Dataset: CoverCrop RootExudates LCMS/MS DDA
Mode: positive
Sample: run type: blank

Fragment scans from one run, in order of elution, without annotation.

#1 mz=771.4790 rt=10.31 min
116.9155 4
132.0726 5
302.1474 4
326.2141 4
329.1517 3
381.7000 3
407.8943 5
460.3503 4
465.2204 4
495.7641 5
540.1584 6
600.9222 3
655.3344 4
682.0203 3
710.8765 4
726.0607 4
771.4893 100

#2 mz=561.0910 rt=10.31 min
123.0756 43
210.9069 48
224.1542 46
257.8635 41
283.2641 39
288.0963 48
299.1579 39
314.9980 52
331.2650 52
335.1956 61
363.2129 59
371.1531 46
388.1414 46
389.2532 46
393.0178 43
399.2670 39
456.4363 46
482.7318 43
484.7672 43
490.1480 41
493.1864 65
502.3388 43
503.2137 43
509.3419 39
532.6935 100
544.4579 41
559.3740 48

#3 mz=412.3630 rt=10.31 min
80.0519 2
96.0758 2
96.0904 6
107.9684 2
108.0792 2
108.0842 3
111.1188 4
123.0118 2
176.1464 2
217.0838 3
225.1100 2
238.0442 3
245.0396 2
263.1661 3
264.9467 3
285.2439 3
290.1482 3
327.2242 7
338.1557 2
371.0552 3
371.1647 100
372.1703 27
372.2142 4
373.1583 3
373.2470 2
395.3026 3

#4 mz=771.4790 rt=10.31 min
177.1151 15
255.2402 13
315.2295 16
483.3728 13
543.0145 13
571.2787 16
577.0439 20
585.3428 13
603.6682 16
690.1555 12
707.4090 13
725.2595 12
753.4454 12
771.4737 100

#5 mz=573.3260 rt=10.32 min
112.1092 37
237.2011 61
348.0295 57
351.2169 55
353.2365 43
367.0728 45
371.1631 45
375.9234 37
376.3122 37
380.4231 67
403.1794 37
414.8207 45
437.2620 37
459.2659 37
486.8423 100
487.0388 41

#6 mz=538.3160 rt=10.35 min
97.1076 4
105.0655 5
119.0861 3
133.0878 3
180.9001 3
282.1994 3
282.8109 3
334.2158 4
339.1419 100
340.1461 22
397.8625 6
422.1808 3
455.2032 3
479.1078 3
496.2768 3
520.3176 4
521.2889 3

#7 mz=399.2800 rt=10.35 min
90.9806 28
119.0836 44
133.1052 30
137.1331 28
207.0791 30
210.9909 50
271.2080 47
280.3201 38
300.9998 30
315.1618 100
343.1776 48
343.2602 33
358.1938 38
358.2477 31
359.1593 38

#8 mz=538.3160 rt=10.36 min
150.0632 4
181.0864 3
184.0753 6
236.1761 3
257.1559 3
311.2295 3
329.2941 3
333.1740 3
339.1444 100
340.1430 6
340.1539 4
376.1032 3
385.1917 3
385.3589 3
395.2224 3
413.1132 3
414.9296 3
425.8529 3
429.2715 4
435.1014 4
437.2764 3
439.8042 3
466.2671 3
479.3146 3
491.3416 3
504.2885 11
507.2444 3
538.3187 3

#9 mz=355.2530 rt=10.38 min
123.0425 46
123.1192 46
153.0573 31
153.1173 56
161.0707 37
163.0716 35
164.8712 57
164.8822 36
166.8941 43
181.0777 33
210.8841 100
225.1494 33
227.1847 87
234.1179 29
254.8597 30
254.8690 55
254.8797 71
255.8596 49
255.8690 57
269.1636 39
271.2141 44
297.1840 35
309.2307 39
310.2312 47
312.2260 50
314.2494 36
340.1813 36
355.2520 46

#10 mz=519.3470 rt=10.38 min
81.0679 12
112.1132 22
124.9947 12
182.0715 12
207.0354 32
221.1146 11
239.7280 23
247.0952 12
251.1334 12
281.0599 17
295.1949 13
318.1639 16
318.1759 25
319.1200 16
319.1928 15
392.2567 17
408.1959 13
438.1520 20
438.2582 16
451.2815 16
474.3199 14
479.2366 73
479.2694 24
479.2864 26
501.3660 100
502.3623 43
502.3903 17
504.1895 12

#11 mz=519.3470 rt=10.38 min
94.9122 9
105.0324 7
112.1092 7
178.0932 8
207.0341 8
235.1480 9
249.0625 7
250.8034 11
256.9717 7
277.0202 7
281.0503 9
289.0796 12
301.1361 12
309.0351 10
317.1494 8
325.0507 19
331.0710 7
373.2122 8
428.1760 8
456.1713 10
457.1448 10
458.2274 8
473.1312 7
477.2857 11
479.2474 9
479.2623 17
491.3445 10
501.3534 100

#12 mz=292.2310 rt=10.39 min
83.0479 57
91.0512 70
95.0510 43
107.0875 33
109.1052 55
115.0532 90
117.0722 33
121.0875 30
123.1188 62
128.1407 42
134.1126 78
135.1041 30
137.0306 50
140.1123 48
148.0429 32
149.1280 45
149.1343 52
166.1199 33
168.9050 38
193.0594 40
201.0493 47
209.9388 100
211.0313 35
211.0676 33
222.1889 30
223.1078 35
237.1276 30
257.1027 48

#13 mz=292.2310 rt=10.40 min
91.0521 45
111.0238 50
117.0723 55
121.0992 55
123.1231 75
124.1194 58
145.1060 45
157.1010 52
164.8691 55
169.0825 50
193.0251 58
201.0469 47
209.1425 97
212.1036 60
220.1789 100
223.1832 82
234.1879 45
236.1986 67
249.1541 45
250.0754 65
262.1575 62
275.2449 55

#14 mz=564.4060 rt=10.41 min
71.0874 29
144.0743 28
150.0453 37
166.1223 43
220.1161 40
226.0936 28
242.1592 28
283.2740 58
322.0511 23
323.1044 25
353.2206 100
353.2431 27
354.2191 24
367.0063 30
381.1986 35
404.0967 30
437.7643 23
441.7986 24
441.8118 25
442.8112 28
461.1108 27
475.3251 35
476.0056 52
484.1398 25
507.1277 34
508.5504 25
531.3661 24
553.7390 47

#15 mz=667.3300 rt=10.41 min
198.1420 17
245.1421 20
267.1791 20
335.1394 28
368.2709 23
376.3306 16
378.8339 43
387.9720 17
390.2327 22
396.1613 21
419.1992 19
431.7776 29
470.2930 16
515.7927 16
531.0488 16
539.4949 16
547.3011 59
548.3271 21
563.3380 16
564.3585 28
600.1143 17
607.3159 97
607.3390 30
622.4686 17
623.4596 100
628.4274 21
656.6465 19
664.5150 17

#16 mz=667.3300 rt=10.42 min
163.1169 17
257.1182 14
317.1572 13
343.1275 13
345.1869 14
429.7874 13
469.1670 21
482.2261 16
519.2678 19
541.3943 15
547.2979 44
548.3152 20
563.3332 35
580.1742 14
607.3278 100
608.3303 30
608.3533 17
621.2842 13
622.4084 15
624.3359 15
625.3716 30
650.3032 16

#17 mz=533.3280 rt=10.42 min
69.0466 32
81.0720 100
103.0750 50
188.0737 36
206.8986 38
262.1379 32
313.0095 46
320.2497 54
321.1925 32
324.0443 32
343.9700 36
359.2091 32
405.3047 46
416.9272 54
433.0771 36
484.8406 71
487.1924 36
492.3103 39
497.3049 39
497.3399 36
515.3528 43

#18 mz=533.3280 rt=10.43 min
172.9896 24
224.0724 34
232.0825 25
233.1099 18
252.9859 18
288.1339 22
291.2145 33
302.2214 20
303.2336 22
307.2018 59
325.1812 24
349.2413 100
365.1515 20
377.0163 46
385.1895 21
416.2426 26
432.3556 31
451.2076 21
463.0870 31
470.5384 18
501.2581 21
516.2637 18

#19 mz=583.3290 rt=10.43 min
133.0809 31
133.0875 41
167.1163 34
168.0771 47
183.0631 31
243.0005 39
266.1196 47
317.1777 36
319.1408 100
330.9296 32
413.2517 58
442.1688 39
445.2411 47
458.0128 41
479.9568 37
484.2494 53
497.3422 47
500.2706 31
543.0047 36
573.8727 31

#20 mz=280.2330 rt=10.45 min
67.0534 12
69.0729 23
79.0571 14
81.0720 51
83.0861 13
91.0549 41
93.0702 29
95.0876 100
97.1017 22
105.0691 9
105.0747 13
107.0821 11
107.0878 12
109.1024 38
110.1052 9
114.0964 9
119.0882 45
121.1019 19
133.1028 41
135.1161 14
147.1140 11
147.1219 9
149.1372 14
175.1549 9
201.0468 26
202.0509 69
202.0662 10
245.2405 13

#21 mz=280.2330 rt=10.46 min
67.0528 17
69.0702 32
79.0560 14
81.0654 15
81.0719 58
83.0856 31
91.0559 28
93.0709 27
95.0861 100
97.0650 14
97.1014 25
105.0698 35
107.0862 26
109.1030 50
119.0844 19
121.1042 14
124.1207 16
125.0988 14
128.1114 13
133.1033 49
135.1153 20
137.0986 16
137.1354 24
147.1154 31
161.1401 20
201.0492 33
202.0430 28
202.0524 76

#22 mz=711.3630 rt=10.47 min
175.0348 1
192.1364 1
242.1720 1
294.3225 1
319.0254 1
360.1376 1
466.9215 2
496.8626 1
585.4922 2
592.3304 1
612.2689 1
633.3679 1
634.2011 1
634.3479 1
651.3051 1
651.3317 2
651.3613 5
652.3331 1
652.3541 1
693.3442 1
693.3949 1
707.0377 2
711.3682 100

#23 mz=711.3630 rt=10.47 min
271.2267 2
307.0878 2
344.0694 2
490.9684 1
538.9731 3
543.3592 1
544.7247 1
570.6594 1
579.3522 1
585.1253 1
591.3099 1
591.3405 1
597.4966 1
625.6010 1
633.3346 2
634.3132 1
648.5004 2
651.1026 1
651.3530 15
652.0137 1
652.3501 2
652.3770 6
652.9469 2
659.4280 2
665.4197 1
671.0585 2
671.4623 1
711.3668 100

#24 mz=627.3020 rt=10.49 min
89.0585 32
161.0195 48
210.0922 29
276.2705 40
301.0768 65
321.3997 62
345.1988 33
355.0800 51
357.0331 43
369.2209 32
375.2050 38
400.4577 36
415.0867 29
415.3756 100
430.9591 41
457.3737 29
481.4056 82
511.1051 40
564.9869 33
583.2724 29
586.9652 32
609.4602 30
609.5103 35

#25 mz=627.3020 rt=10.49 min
89.0586 80
131.0728 36
143.1065 100
273.1812 38
280.9045 38
315.2733 48
489.2085 48
496.1707 58
556.2567 68
570.3394 36
572.2474 40
586.0520 40
586.3301 36
587.0408 78
606.3778 40
612.1235 46

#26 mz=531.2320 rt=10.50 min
107.9672 45
137.0573 97
149.0811 45
160.1023 70
206.9840 45
229.0627 62
229.1555 45
237.0860 82
274.2215 45
275.1290 52
276.1997 67
319.2995 52
367.0325 47
371.1795 57
398.1829 60
398.7224 55
406.0253 60
410.1287 100
438.2281 47
444.2062 45
478.7431 45
485.0237 60
487.3383 50
490.1396 82
491.1859 52

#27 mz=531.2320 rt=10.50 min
175.1449 41
186.0054 41
199.1213 48
269.1786 52
283.2181 41
285.0713 41
289.1547 50
305.0946 61
326.2431 41
341.0927 73
349.9416 75
360.2319 100
367.2033 45
381.3200 50
384.1368 48
394.3043 43
416.3230 43
450.3620 55
487.3401 45
496.0421 41

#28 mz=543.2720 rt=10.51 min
158.9671 66
204.9872 34
205.0087 45
212.9931 53
240.8790 81
244.9819 49
245.1122 34
258.2177 75
277.0548 57
281.1885 38
284.0486 49
288.1904 42
302.1635 45
308.9627 40
333.2881 53
335.0794 38
336.1551 57
341.9991 34
375.1758 59
378.2084 53
419.3602 49
430.7675 70
449.0648 100
463.2466 38
503.3322 34
525.4168 36

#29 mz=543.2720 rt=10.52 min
159.1386 44
190.1243 38
195.1228 44
215.1267 46
219.1422 52
224.2146 52
236.1519 38
246.1233 61
257.1532 38
274.1211 63
337.1332 42
344.1516 38
348.9826 40
368.8056 52
374.0961 42
375.1266 48
386.2364 50
400.8787 50
420.1840 56
463.2559 38
463.2732 100
484.3247 90
501.2743 46
502.2786 48
503.2811 73
503.3464 52
525.0016 83

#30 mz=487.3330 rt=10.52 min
115.0751 37
131.0511 41
186.0045 39
214.0918 35
224.2033 39
238.9937 44
239.1181 46
240.8366 37
257.1484 37
261.1031 35
266.1814 33
291.1533 35
333.1528 63
359.9409 33
372.9270 69
373.2122 100
376.0814 44
381.2670 35
385.1046 37
387.8219 37
391.2147 35
404.1880 33
406.2161 41
406.2486 39
471.4302 44
487.3377 72

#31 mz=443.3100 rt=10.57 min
121.0985 35
133.0904 41
134.1080 27
143.0050 34
150.1034 42
200.9773 27
217.0779 27
233.0735 27
249.1531 27
260.0652 32
263.0051 48
270.1160 27
272.8244 39
281.1014 31
301.1400 52
303.2202 55
341.2575 31
343.1176 27
349.2532 35
360.1758 35
364.2784 65
371.1873 56
371.2059 100
383.1336 37
400.2258 32
403.3127 42
417.2335 38
427.3098 41

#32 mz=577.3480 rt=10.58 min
136.0741 24
149.1288 19
199.1174 27
241.1829 20
245.1037 17
342.3070 22
443.2172 25
457.8880 19
489.2968 19
505.4397 17
526.6388 100
559.2930 23
560.2894 17
560.3461 20

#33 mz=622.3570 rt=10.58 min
144.1394 78
254.1154 61
255.1105 56
272.1721 50
305.1993 56
320.2237 67
322.1859 53
327.1745 56
333.3111 58
372.9688 56
402.8891 50
403.1422 64
407.2155 50
439.2534 64
446.2899 50
450.8652 67
495.9494 58
496.3356 100
499.9779 50
504.2102 67
536.7724 50
563.1064 61
590.2805 50

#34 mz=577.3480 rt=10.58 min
145.1003 30
221.1635 39
247.1702 39
261.1683 33
282.3203 38
335.0128 26
340.2161 29
343.2300 30
355.1620 26
359.1950 42
406.9995 36
412.2832 49
429.1173 54
459.2466 67
471.7377 26
488.7961 26
504.2814 26
532.3527 30
535.3054 48
536.2156 100
537.2189 35
559.0858 26
563.3557 38

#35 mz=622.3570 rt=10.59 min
206.1393 91
249.0998 71
262.3180 62
345.1467 91
345.2209 85
363.2143 53
365.8161 74
376.9423 53
380.9116 82
407.9899 59
408.2139 62
414.2006 88
473.2147 79
480.1212 56
480.3080 74
495.2108 59
549.2345 68
564.1121 53
566.0909 74
581.3450 100

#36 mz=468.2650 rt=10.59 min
60.9893 24
82.9462 28
89.0553 46
89.0614 39
112.0429 24
112.0764 30
133.0879 89
156.1379 30
206.9350 24
214.1248 29
220.9784 25
248.1433 24
268.1803 27
281.1944 30
283.1877 35
284.1367 35
284.1703 32
284.1942 48
301.0885 29
340.3725 30
355.1671 30
383.2221 85
385.1848 28
385.2169 92
386.1980 100
386.2183 94
415.2933 30
427.2858 25

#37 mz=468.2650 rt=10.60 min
71.0881 22
89.0566 28
89.0640 16
133.0920 100
169.0574 19
184.0745 17
239.1520 21
239.1668 17
340.1855 16
405.1346 23
411.0644 16
413.7039 16
427.2670 37
428.2088 24
428.2422 70

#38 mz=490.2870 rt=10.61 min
169.0320 26
208.8988 35
226.1508 22
231.0948 35
253.9178 27
265.0307 34
274.1244 22
296.7612 22
296.9966 30
326.8426 24
327.1060 22
340.3121 29
365.2201 26
381.1085 46
385.1990 37
391.3267 22
408.3145 48
417.2000 26
454.3917 100
455.4360 23
458.4411 27
473.3043 34

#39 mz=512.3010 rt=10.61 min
85.0438 45
89.0556 29
133.0211 25
133.0853 100
165.1663 25
177.1105 58
194.1505 26
210.1031 29
218.0546 25
221.0636 27
238.1518 81
257.0096 30
257.1931 37
268.1352 30
283.1677 25
297.0740 30
311.2807 37
312.3097 34
327.1977 53
331.1828 26
342.8181 29
356.2283 26
360.1377 38
383.0735 34
390.1775 27
408.7212 29
427.1806 30
459.1234 27

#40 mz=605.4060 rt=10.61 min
50.0726 72
93.0320 62
101.0605 69
209.0284 51
220.9302 46
225.8633 67
249.9378 95
270.1350 46
279.0509 56
282.0862 85
315.1716 62
343.2236 67
373.2258 100
400.2679 46
402.8913 51
407.2204 51
464.8259 62
473.1161 46
517.4174 46
524.9938 67
536.1425 100
559.0665 46
560.3766 46
560.4734 95
586.5572 92

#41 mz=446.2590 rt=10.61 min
67.0525 38
110.0212 33
133.0908 33
161.9455 53
162.1398 32
232.9038 27
233.1602 42
262.8690 30
267.1026 39
287.2379 27
293.2546 38
334.1220 27
342.9331 27
346.1829 100
349.1786 55
364.0479 29
385.3769 41
403.3917 29
404.4184 27
406.2362 30
430.2322 30
446.2593 60

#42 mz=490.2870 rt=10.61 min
81.0164 31
107.0889 33
133.0852 31
207.1416 39
280.1514 64
287.1648 100
292.1352 30
298.2598 28
305.2121 69
306.1109 39
331.0401 28
338.1822 33
346.0343 36
371.8013 28
385.1381 31
387.2336 28
401.1521 31
413.3040 34
417.2181 28
429.2994 31
434.1817 28
449.1635 39
449.9647 34
454.9142 39
471.2875 28
473.2326 31
473.3404 39

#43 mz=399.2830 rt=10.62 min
81.0735 33
123.1147 25
125.1144 24
131.0933 29
132.9986 34
139.0767 25
147.1154 36
159.1375 26
161.0648 30
163.1537 45
183.0686 24
190.1382 30
198.1063 61
205.1992 25
219.1071 100
221.1816 26
227.1850 39
242.1511 29
270.0386 26
273.0759 29
277.1639 50
279.1653 30
316.1603 51
317.1998 28
354.1546 26
358.2357 46
359.1731 25
382.4088 34

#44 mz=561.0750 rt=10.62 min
195.0966 43
206.8795 51
225.2256 40
240.9438 51
245.2359 79
263.0608 79
265.2295 64
273.0801 100
303.3164 68
338.0805 40
338.9751 45
366.9960 38
375.8864 38
406.1751 72
409.4446 51
410.2505 45
413.4654 38
442.0204 51
445.2633 40
462.7731 45
463.1760 57
501.7523 47
503.2797 64
518.2958 38
525.3000 40
530.9561 45

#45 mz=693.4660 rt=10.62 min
145.0953 2
265.1856 4
325.9247 4
332.9706 2
349.4248 2
399.1962 2
402.2023 2
461.0357 2
465.2259 3
478.2951 2
481.2296 2
552.5311 4
560.1403 4
561.4052 3
563.1001 2
590.7891 4
619.1193 3
627.2689 2
637.2369 2
648.2438 2
648.7458 2
653.3696 2
663.7772 2
665.3398 3
665.4032 3
666.4873 2
693.4752 100

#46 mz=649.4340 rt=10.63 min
184.0685 31
224.0727 66
249.0681 31
285.0985 34
291.1621 41
321.9043 31
353.9613 53
367.2839 56
381.1540 36
385.0597 31
420.8260 34
432.0992 39
449.9396 31
468.2769 47
479.3048 34
505.2161 31
509.3948 56
509.4499 32
520.7394 100
521.9033 41
535.0011 31
622.3223 81

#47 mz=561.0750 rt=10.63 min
141.0715 37
208.1369 100
305.2452 37
344.8741 70
347.2242 46
349.1749 33
383.2133 44
409.1418 33
410.9967 43
418.3073 81
422.1756 65
437.2741 61
439.8014 35
441.2960 37
466.3106 61
481.2414 33
484.5300 61
488.0984 46
501.3401 41
501.3910 35
502.9943 39
520.0588 76
520.0976 87
544.3944 87

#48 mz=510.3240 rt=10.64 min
122.0371 8
156.0531 6
185.1526 5
193.0465 6
200.8662 5
215.0623 6
222.2264 8
222.7879 8
244.1874 8
272.9400 5
278.7996 6
288.3498 14
294.7791 5
298.3069 13
300.1925 6
311.3000 100
312.3086 16
314.8528 9
327.2120 5
358.2586 6
361.2524 7
469.1924 6
469.2596 6

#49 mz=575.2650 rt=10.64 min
81.0671 63
103.0748 42
123.1170 44
303.2332 44
307.0294 47
372.7262 44
375.0037 42
386.8614 56
400.7579 49
404.9525 77
414.1320 84
421.2369 42
438.3296 42
455.3168 63
456.3401 84
463.7030 100
475.3466 93
493.0242 70
494.2698 44
498.3460 49
511.3378 47
529.1364 42
534.9348 42
536.3253 49

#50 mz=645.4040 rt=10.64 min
117.9642 8
237.2242 8
257.0384 8
319.9965 9
337.2532 15
353.2406 100
354.2398 7
365.2177 17
409.1430 20
474.2077 15
493.3103 8
525.5436 7
531.7861 7
535.2457 7
539.0579 8
585.5369 19
627.3251 8
633.2578 7

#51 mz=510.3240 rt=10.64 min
84.0882 5
89.0614 6
141.0914 7
163.1077 6
226.2473 5
228.1325 7
233.0978 6
235.9528 5
244.0862 6
265.2382 7
288.1727 5
293.2498 6
297.2915 16
301.1169 6
311.0865 19
311.2935 100
312.3009 17
325.0502 9
362.0937 9
369.3619 5
385.1983 6
385.3419 6
385.8203 5
387.1169 7
428.9823 6
434.2213 5
469.1151 6
510.3213 5
